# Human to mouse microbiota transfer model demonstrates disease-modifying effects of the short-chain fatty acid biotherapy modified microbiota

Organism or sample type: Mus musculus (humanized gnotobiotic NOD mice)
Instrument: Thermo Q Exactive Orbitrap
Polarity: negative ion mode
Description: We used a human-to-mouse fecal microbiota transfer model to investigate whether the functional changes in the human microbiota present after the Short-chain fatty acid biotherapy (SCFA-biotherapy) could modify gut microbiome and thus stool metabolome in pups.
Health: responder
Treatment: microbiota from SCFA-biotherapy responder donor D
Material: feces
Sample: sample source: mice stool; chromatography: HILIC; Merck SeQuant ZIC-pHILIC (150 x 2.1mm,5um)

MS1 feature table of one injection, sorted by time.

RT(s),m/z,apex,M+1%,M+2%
544,232.1187,6.6e5,-,-
544,230.0290,4.5e5,-,-
544,304.1513,3.8e5,-,-
544,603.2525,3.6e5,-,-
545,343.1020,7.0e5,-,-
546,388.1719,3.0e5,-,-
546,301.1050,2.6e5,-,-
547,187.1086,2.4e6,-,-
547,222.0777,6.6e5,-,-
547,243.0512,5.6e5,-,-
547,314.1236,5.0e5,-,-
547,351.1556,3.2e5,-,-
547,258.0617,2.9e5,-,-
548,262.0828,1.8e6,-,-
548,166.0511,1.2e6,-,-
548,330.1149,1.7e6,44,-
548,148.0766,9.6e5,-,-
548,247.0279,5.7e5,-,-
548,120.0454,4.7e5,-,-
548,274.0579,4.4e5,-,-
548,276.0999,2.9e5,-,-
548,415.1731,2.8e5,-,-
548,413.0798,2.8e5,-,-
548,122.0611,2.5e5,-,-
549,207.0875,1.5e6,-,-
549,156.0302,1.0e6,-,-
549,261.1091,9.4e5,-,-
549,269.4618,3.1e5,-,-
550,234.0627,1.2e6,-,-
550,178.0178,9.1e5,-,-
550,211.0280,8.8e5,-,-
550,221.0127,6.4e5,-,-
550,284.0903,5.0e5,-,-
550,256.1302,4.4e5,-,-
550,294.1462,4.4e5,-,-
550,450.1983,3.6e5,-,-
550,273.1341,2.7e5,-,-
550,269.1505,2.6e5,-,-
551,248.1138,2.0e6,12,-
551,112.0402,5.0e5,-,-
